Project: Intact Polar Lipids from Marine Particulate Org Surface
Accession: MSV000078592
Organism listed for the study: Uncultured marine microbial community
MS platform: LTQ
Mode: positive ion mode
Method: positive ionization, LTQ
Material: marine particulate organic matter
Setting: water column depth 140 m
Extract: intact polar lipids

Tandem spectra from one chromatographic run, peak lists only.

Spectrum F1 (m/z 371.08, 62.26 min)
329.034,"100";
177.106,"67";
133.037,"55";
353.032,"35";
283.164,"21";
327.272,"16";
221.088,"13";
310.911,"13";
315.253,"11";
351.069,"9";
194.918,"8";
265.076,"8";
309.272,"7";
268.969,"6"

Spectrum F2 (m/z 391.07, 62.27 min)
148.956,"100";
279.079,"36";
166.986,"25";
372.001,"15";
113.041,"7"

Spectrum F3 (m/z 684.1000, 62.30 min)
428.996,"100";
340.990,"45";
355.037,"21";
430.064,"17";
628.937,"14";
666.350,"14";
665.245,"13";
341.960,"7";
626.888,"7";
266.968,"6";
358.658,"5";
488.887,"4";
324.977,"4";
629.930,"3"

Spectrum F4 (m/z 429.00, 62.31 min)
340.974,"100";
358.613,"11";
341.949,"10"

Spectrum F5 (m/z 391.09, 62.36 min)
148.938,"100";
279.026,"35";
166.947,"27";
371.988,"12";
113.015,"7"

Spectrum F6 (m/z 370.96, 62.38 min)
328.995,"100";
194.935,"37";
310.927,"27";
352.949,"25";
294.935,"12";
268.862,"9";
116.985,"4";
252.819,"3";
329.950,"3";
353.976,"3";
203.079,"3";
234.988,"3";
286.965,"2";
237.031,"2"

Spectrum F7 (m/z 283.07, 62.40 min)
133.047,"100";
177.090,"87";
88.977,"58";
239.169,"23";
195.007,"20";
265.185,"12";
220.911,"10"

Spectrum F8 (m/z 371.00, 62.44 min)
328.981,"100";
194.956,"22";
311.053,"19";
353.039,"14";
294.978,"7";
268.921,"5";
237.017,"3";
133.074,"2";
177.025,"2"

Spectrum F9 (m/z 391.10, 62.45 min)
148.928,"100";
278.954,"39";
166.983,"26";
372.005,"14";
113.027,"7"

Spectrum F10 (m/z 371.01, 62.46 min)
328.937,"100";
195.000,"40";
353.036,"25";
311.052,"25";
294.979,"11";
268.904,"8";
203.101,"3";
237.052,"3";
252.860,"2";
314.160,"2";
286.925,"2"

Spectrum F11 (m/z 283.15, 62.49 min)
133.068,"100";
177.109,"88";
89.066,"55";
195.138,"22";
239.082,"19";
265.071,"15";
221.109,"8";
247.249,"2"

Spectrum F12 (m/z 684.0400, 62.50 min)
428.995,"100";
341.035,"48";
355.098,"21";
665.431,"19";
666.368,"15";
628.905,"14";
430.114,"12";
626.915,"7";
341.974,"5";
629.994,"5";
267.076,"5";
664.682,"4";
325.017,"4";
488.929,"4"

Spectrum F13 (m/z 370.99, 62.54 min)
328.921,"100";
194.941,"23";
311.033,"20";
353.050,"14";
294.930,"6";
133.044,"5";
268.877,"3";
177.103,"3"

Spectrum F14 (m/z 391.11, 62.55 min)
148.930,"100";
279.076,"41";
166.946,"24";
371.950,"15";
260.778,"9";
113.050,"7";
260.043,"2"

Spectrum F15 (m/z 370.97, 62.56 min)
328.910,"100";
195.013,"37";
310.942,"27";
352.954,"23";
294.984,"13";
268.928,"8";
116.888,"3";
252.785,"3";
324.306,"3";
235.007,"2";
329.991,"2";
287.022,"2";
203.116,"2"

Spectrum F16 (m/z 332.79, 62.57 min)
272.945,"100";
315.001,"73";
240.245,"30";
271.914,"20";
314.173,"20";
315.872,"11";
241.255,"7";
195.035,"6";
296.766,"6";
290.208,"5";
287.010,"5";
138.096,"5";
290.913,"5";
285.957,"4"

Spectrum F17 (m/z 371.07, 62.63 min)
329.000,"100";
177.061,"28";
353.088,"21";
194.917,"21";
133.065,"18";
327.136,"15";
310.903,"13";
283.218,"10";
221.140,"8";
264.920,"7";
350.986,"7";
239.138,"5";
368.897,"4";
352.042,"4"

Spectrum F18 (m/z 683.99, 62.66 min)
429.017,"100";
340.984,"45";
665.418,"20";
355.045,"19";
628.880,"17";
666.359,"14";
626.918,"10";
430.142,"9";
488.885,"7";
664.806,"6";
358.726,"6";
267.006,"5";
629.945,"4";
646.713,"4"

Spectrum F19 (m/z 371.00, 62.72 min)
328.995,"100";
195.030,"20";
310.937,"19";
353.108,"16";
133.051,"6";
294.893,"6";
177.091,"5";
268.935,"5";
236.989,"3";
327.150,"3"

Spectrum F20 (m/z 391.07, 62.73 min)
148.937,"100";
279.067,"40";
166.915,"27";
372.042,"16";
260.729,"10";
113.010,"6";
260.010,"3"

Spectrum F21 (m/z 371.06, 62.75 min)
328.975,"100";
194.965,"43";
310.988,"28";
352.998,"25";
294.958,"12";
268.894,"8";
329.932,"5";
116.913,"4";
203.070,"3";
286.996,"3";
354.046,"3";
234.990,"3";
252.878,"2";
237.035,"2"

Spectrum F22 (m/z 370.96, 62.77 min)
329.041,"100";
195.024,"29";
311.047,"22";
353.048,"21";
294.923,"9";
268.944,"7";
116.955,"3";
236.964,"3";
252.760,"2"

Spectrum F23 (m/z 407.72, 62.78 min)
194.924,"100";
346.878,"60";
389.083,"42";
351.237,"14";
391.115,"13";
360.807,"12";
390.230,"9";
212.930,"6";
292.971,"6";
295.171,"6";
363.193,"5";
335.105,"4";
371.044,"4";
229.085,"4"

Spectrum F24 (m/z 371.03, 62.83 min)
328.972,"100";
194.966,"39";
310.991,"26";
352.982,"25";
294.999,"12";
268.941,"10";
116.980,"3";
252.858,"3";
237.078,"3";
286.876,"3";
203.066,"3";
329.993,"2"

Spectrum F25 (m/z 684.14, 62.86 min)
428.970,"100";
340.972,"52";
429.960,"22";
355.043,"21";
628.960,"16";
666.385,"14";
342.001,"12";
665.482,"10";
626.934,"7";
358.732,"6";
629.988,"6";
325.058,"5";
488.868,"5";
267.054,"5"

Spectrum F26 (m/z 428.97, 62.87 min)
340.995,"100";
342.048,"17";
358.636,"11";
359.829,"3"

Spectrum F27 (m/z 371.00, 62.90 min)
329.001,"100";
195.037,"20";
311.012,"15";
352.997,"13";
133.044,"12";
177.059,"9";
268.964,"6";
294.911,"6";
283.191,"4";
236.966,"3";
221.049,"2";
265.029,"2";
351.119,"2"

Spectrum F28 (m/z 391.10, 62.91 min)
148.942,"100";
278.970,"36";
167.005,"27";
372.064,"14";
113.002,"7"

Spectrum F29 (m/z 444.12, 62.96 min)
427.216,"100";
383.105,"19";
426.111,"12";
425.096,"11";
429.116,"10";
409.322,"10";
399.083,"9";
397.138,"7";
384.145,"6";
250.030,"6";
397.927,"5";
249.083,"5";
194.945,"4";
371.002,"4"

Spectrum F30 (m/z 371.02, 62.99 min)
328.977,"100";
310.994,"22";
194.937,"20";
353.037,"13";
294.984,"6";
177.062,"6";
133.083,"5";
269.001,"3";
237.043,"3";
283.150,"2";
327.195,"2"

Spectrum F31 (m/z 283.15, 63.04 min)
132.966,"100";
177.078,"92";
89.020,"65";
195.148,"25";
239.113,"18";
264.993,"18";
221.048,"10";
151.057,"2";
247.200,"2"

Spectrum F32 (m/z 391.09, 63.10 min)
148.934,"100";
278.955,"38";
166.970,"26";
371.999,"13";
113.034,"7"

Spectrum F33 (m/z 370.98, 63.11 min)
328.913,"100";
195.049,"38";
310.996,"26";
352.981,"25";
294.966,"12";
269.001,"8";
116.905,"4";
203.028,"3";
252.887,"3";
286.912,"3";
234.982,"3";
237.128,"3";
354.039,"2";
329.899,"2"

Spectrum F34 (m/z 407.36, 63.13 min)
194.957,"100";
347.070,"45";
389.083,"37";
390.076,"18";
351.278,"12";
360.778,"12";
346.408,"11";
388.315,"11";
292.869,"11";
364.264,"8";
212.169,"8";
213.085,"5";
295.144,"5";
313.366,"4"

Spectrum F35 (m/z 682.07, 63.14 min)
664.336,"100";
663.372,"50";
626.884,"18";
644.745,"4";
627.970,"4";
486.831,"3"

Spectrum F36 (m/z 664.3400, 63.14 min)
608.267,"100";
607.320,"84";
552.304,"38";
551.267,"32";
495.240,"3";
496.290,"3"

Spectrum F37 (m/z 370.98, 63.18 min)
328.966,"100";
311.024,"21";
194.929,"20";
352.972,"14";
295.027,"6";
268.959,"4";
133.042,"3";
177.004,"3";
237.034,"3";
116.970,"2"

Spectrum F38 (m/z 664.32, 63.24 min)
608.311,"100";
552.304,"34";
607.418,"27";
551.236,"12";
496.275,"3"

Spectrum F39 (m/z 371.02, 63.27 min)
328.996,"100";
194.944,"22";
311.024,"18";
353.000,"12";
295.037,"7";
268.923,"4";
133.028,"3";
237.081,"2";
116.950,"2"

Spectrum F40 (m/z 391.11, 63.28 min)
148.923,"100";
278.958,"38";
166.910,"26";
260.714,"12";
372.052,"12";
113.024,"7"

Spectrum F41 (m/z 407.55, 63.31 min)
195.042,"100";
346.974,"51";
389.056,"42";
390.149,"19";
360.784,"18";
351.220,"15";
388.412,"14";
364.225,"9";
295.244,"8";
363.074,"7";
391.203,"6";
365.143,"6";
292.983,"6";
213.111,"5"

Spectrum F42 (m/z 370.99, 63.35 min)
328.989,"100";
195.008,"20";
311.062,"19";
353.027,"11";
295.024,"6";
268.965,"4";
132.993,"3";
237.047,"3";
177.068,"2"

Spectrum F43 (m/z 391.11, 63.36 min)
148.986,"100";
278.969,"42";
166.932,"29";
371.998,"14";
260.707,"10";
113.027,"7";
259.959,"4"

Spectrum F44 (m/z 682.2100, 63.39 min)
664.373,"100";
663.502,"13";
626.950,"12";
644.811,"3";
629.021,"3";
628.020,"2"

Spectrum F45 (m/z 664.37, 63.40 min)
608.295,"100";
552.278,"39";
607.439,"29";
551.260,"12";
496.236,"3";
495.275,"2"

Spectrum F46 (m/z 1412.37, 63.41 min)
1252.317,"100";
1383.804,"86";
1369.156,"72";
1311.708,"37";
1323.427,"26";
1379.183,"25";
1350.633,"21";
1393.269,"18";
1374.430,"17";
1338.623,"17";
1214.479,"16";
1162.058,"14";
1277.376,"13";
1177.909,"12"

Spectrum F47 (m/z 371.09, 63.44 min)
328.928,"100";
195.003,"19";
311.030,"17";
353.099,"11";
294.942,"6";
268.906,"4";
252.755,"3";
177.061,"3";
133.008,"3";
237.089,"2"

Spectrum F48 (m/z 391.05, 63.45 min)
148.955,"100";
279.012,"37";
166.925,"26";
371.992,"13";
260.713,"10";
112.992,"6"

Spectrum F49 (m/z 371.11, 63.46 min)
328.954,"100";
194.964,"40";
311.004,"24";
353.017,"24";
294.962,"12";
268.886,"8";
330.007,"6";
116.979,"3";
252.863,"3";
354.021,"3";
203.088,"3";
286.886,"2";
237.093,"2";
312.098,"2"

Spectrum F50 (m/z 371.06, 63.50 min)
328.966,"100";
194.989,"32";
310.924,"24";
353.046,"18";
295.018,"10";
268.829,"7";
237.134,"3";
116.918,"3";
252.941,"2"

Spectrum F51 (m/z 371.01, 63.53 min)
329.023,"100";
310.980,"20";
195.028,"20";
353.062,"12";
295.009,"6";
268.967,"5";
133.009,"4";
177.033,"4";
237.055,"3";
327.174,"2"

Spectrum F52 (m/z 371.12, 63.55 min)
328.967,"100";
195.029,"40";
310.942,"25";
352.954,"24";
294.900,"11";
268.959,"8";
330.025,"4";
116.956,"4";
252.846,"3";
203.063,"3";
234.941,"3";
237.056,"2";
353.953,"2";
286.988,"2"

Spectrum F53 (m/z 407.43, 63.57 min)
194.924,"100";
389.115,"58";
346.948,"54";
351.285,"17";
364.424,"11";
361.107,"9";
390.062,"8";
295.150,"7";
171.115,"6";
378.443,"6";
293.023,"5";
348.091,"4";
212.982,"4";
372.046,"4"

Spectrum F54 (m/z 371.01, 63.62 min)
328.985,"100";
311.027,"24";
177.095,"21";
195.077,"19";
133.048,"18";
353.011,"12";
283.116,"10";
221.112,"7";
295.109,"7";
327.220,"6";
237.180,"5";
265.094,"4";
351.097,"3";
203.198,"2"

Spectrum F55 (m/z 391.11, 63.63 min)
148.948,"100";
278.933,"34";
166.919,"25";
372.061,"12";
113.039,"8"

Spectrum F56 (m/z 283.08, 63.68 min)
133.063,"100";
177.051,"84";
89.021,"59";
195.159,"21";
239.057,"14";
265.226,"13";
221.071,"9"

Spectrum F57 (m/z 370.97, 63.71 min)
328.937,"100";
195.015,"21";
310.994,"19";
352.957,"12";
295.008,"5";
268.906,"4";
133.064,"3";
177.066,"3";
116.857,"2"

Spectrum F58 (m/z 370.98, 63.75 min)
328.953,"100";
195.016,"33";
311.007,"20";
353.065,"18";
294.986,"10";
268.911,"7";
286.873,"3";
116.945,"3";
237.031,"2";
252.824,"2";
203.099,"2"

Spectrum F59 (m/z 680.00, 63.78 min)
663.452,"100";
626.970,"17";
662.843,"14";
486.858,"3";
661.293,"3";
644.601,"3";
623.081,"2"

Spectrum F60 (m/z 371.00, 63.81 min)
328.991,"100";
310.982,"22";
194.928,"21";
353.056,"11";
294.984,"7";
133.085,"5";
177.084,"5";
268.997,"4";
236.998,"3"

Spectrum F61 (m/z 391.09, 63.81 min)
148.977,"100";
278.947,"36";
166.951,"27";
371.942,"15";
260.740,"10";
112.999,"7";
259.799,"3"

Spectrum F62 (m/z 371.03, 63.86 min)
328.902,"100";
195.042,"31";
311.009,"22";
353.068,"21";
295.041,"12";
268.895,"7";
237.080,"3";
252.829,"3";
116.868,"3";
286.977,"3";
203.110,"2"

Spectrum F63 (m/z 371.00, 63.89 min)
328.951,"100";
194.998,"22";
310.969,"20";
352.982,"14";
294.998,"7";
268.911,"3";
177.077,"3";
133.066,"3"

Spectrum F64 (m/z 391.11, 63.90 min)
148.938,"100";
278.951,"41";
166.936,"27";
371.950,"16";
112.920,"7"

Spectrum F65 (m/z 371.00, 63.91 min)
328.990,"100";
195.033,"38";
310.920,"25";
352.983,"24";
294.997,"12";
268.915,"8";
116.878,"3";
329.971,"3";
203.120,"3";
252.888,"3";
287.002,"3";
237.097,"2";
314.202,"2"

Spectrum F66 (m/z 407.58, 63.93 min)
195.002,"100";
346.871,"65";
388.968,"52";
389.983,"18";
350.941,"15";
360.709,"11";
295.242,"9";
292.971,"7";
171.106,"6";
213.066,"6";
386.760,"6";
391.140,"5";
335.134,"4";
277.913,"3"

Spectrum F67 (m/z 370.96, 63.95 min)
329.001,"100";
194.937,"33";
310.996,"23";
352.981,"18";
294.900,"10";
268.923,"5";
116.929,"4";
236.969,"2";
252.895,"2"

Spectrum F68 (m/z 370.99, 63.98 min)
328.948,"100";
310.962,"22";
195.036,"21";
353.069,"13";
295.013,"7";
268.963,"4";
237.044,"4";
132.994,"4";
177.073,"3";
221.175,"2"

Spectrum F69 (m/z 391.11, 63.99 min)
148.936,"100";
279.060,"39";
167.020,"25";
371.989,"13";
113.029,"7";
259.890,"4";
373.020,"2"

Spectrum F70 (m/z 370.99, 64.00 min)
328.942,"100";
195.050,"37";
310.977,"27";
352.994,"25";
294.969,"11";
268.919,"8";
116.914,"4";
252.906,"3";
286.887,"3";
203.055,"3";
235.071,"2";
324.298,"2"

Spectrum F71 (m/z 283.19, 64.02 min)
132.978,"100";
177.050,"83";
88.968,"64";
195.121,"22";
239.191,"18";
265.095,"17";
221.116,"9";
151.131,"2"

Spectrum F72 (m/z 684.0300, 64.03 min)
429.020,"100";
340.994,"49";
665.314,"24";
355.016,"21";
628.958,"19";
666.344,"15";
430.116,"11";
626.961,"10";
629.970,"6";
266.976,"6";
488.862,"6";
342.006,"5";
358.721,"4";
325.025,"4"

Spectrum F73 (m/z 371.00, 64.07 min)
329.046,"100";
133.036,"38";
177.115,"32";
311.026,"20";
351.045,"17";
327.079,"17";
352.984,"17";
283.334,"16";
221.095,"15";
194.973,"14";
236.841,"9";
265.154,"9";
239.082,"9";
268.873,"6"

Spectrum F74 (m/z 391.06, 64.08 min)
148.962,"100";
279.012,"39";
166.967,"26";
371.995,"16";
113.128,"5"

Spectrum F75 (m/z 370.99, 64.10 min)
328.932,"100";
195.010,"39";
310.976,"27";
352.991,"26";
294.968,"12";
268.881,"9";
116.904,"3";
203.007,"3";
252.867,"3";
286.927,"2"

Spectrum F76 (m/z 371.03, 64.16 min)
328.941,"100";
194.979,"23";
311.016,"21";
353.085,"12";
295.006,"6";
268.894,"4";
237.098,"3";
177.084,"2"

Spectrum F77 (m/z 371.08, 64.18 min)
329.007,"100";
194.963,"39";
310.965,"27";
352.983,"24";
294.971,"13";
268.900,"7";
116.894,"4";
252.933,"3";
203.167,"3";
287.053,"3";
237.079,"2"

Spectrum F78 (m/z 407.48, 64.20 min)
194.960,"100";
346.834,"57";
389.079,"42";
351.281,"17";
390.089,"12";
360.721,"12";
388.281,"9";
364.250,"8";
365.005,"7";
370.915,"7";
348.265,"5";
292.920,"5";
295.038,"5";
378.220,"5"

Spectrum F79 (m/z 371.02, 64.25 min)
328.960,"100";
133.039,"56";
353.146,"41";
177.070,"36";
283.160,"22";
265.087,"18";
350.975,"14";
327.197,"14";
311.080,"11";
352.138,"9";
266.838,"8";
221.184,"8";
195.137,"6";
315.275,"5"

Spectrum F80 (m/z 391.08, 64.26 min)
148.949,"100";
279.065,"37";
167.001,"25";
371.982,"16";
260.796,"10";
113.043,"6";
260.056,"4"

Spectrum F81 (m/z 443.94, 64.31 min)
427.144,"100";
426.025,"62";
382.932,"55";
425.104,"52";
399.124,"24";
307.007,"23";
249.046,"21";
195.007,"16";
397.365,"15";
374.900,"15";
385.096,"14";
314.701,"13";
398.452,"12";
387.029,"12"

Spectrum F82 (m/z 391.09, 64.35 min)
148.970,"100";
278.976,"38";
166.917,"27";
372.055,"14";
260.754,"11";
112.934,"7";
259.796,"2"

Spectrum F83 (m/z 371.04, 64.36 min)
328.933,"100";
194.991,"42";
310.958,"27";
353.010,"26";
294.964,"13";
268.882,"8";
330.019,"4";
116.958,"3";
252.925,"3";
202.990,"3";
287.004,"2";
237.041,"2";
235.016,"2"

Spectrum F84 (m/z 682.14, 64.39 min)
664.311,"100";
663.301,"27";
626.954,"20";
644.732,"5";
627.995,"4";
486.900,"3"

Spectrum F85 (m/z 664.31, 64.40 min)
608.371,"100";
607.333,"41";
552.332,"37";
551.221,"17";
496.282,"3"

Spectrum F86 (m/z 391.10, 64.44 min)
148.944,"100";
279.028,"40";
166.956,"26";
372.024,"14";
113.015,"6";
259.782,"2"

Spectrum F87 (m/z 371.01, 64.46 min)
328.953,"100";
194.992,"39";
310.963,"29";
353.005,"26";
295.023,"12";
268.911,"8";
116.972,"4";
252.935,"3";
354.122,"3";
330.026,"3";
236.980,"3";
202.990,"3";
286.973,"2";
234.967,"2"

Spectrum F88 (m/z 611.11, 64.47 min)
355.052,"100";
356.069,"26";
266.968,"11";
281.079,"6";
370.969,"5";
221.023,"4";
267.947,"2";
592.822,"2"

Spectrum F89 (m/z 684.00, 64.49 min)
429.014,"100";
340.965,"47";
665.283,"28";
628.954,"19";
355.072,"19";
666.376,"12";
430.054,"9";
626.926,"9";
488.770,"6";
629.956,"5";
266.984,"5";
324.938,"4";
342.060,"4";
646.881,"4"

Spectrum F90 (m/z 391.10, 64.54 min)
148.958,"100";
278.979,"39";
166.980,"25";
371.961,"15";
260.763,"9";
112.927,"7";
259.954,"3"

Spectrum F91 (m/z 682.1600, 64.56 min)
664.402,"100";
663.499,"36";
626.930,"21";
644.703,"5";
486.841,"4";
627.931,"3"
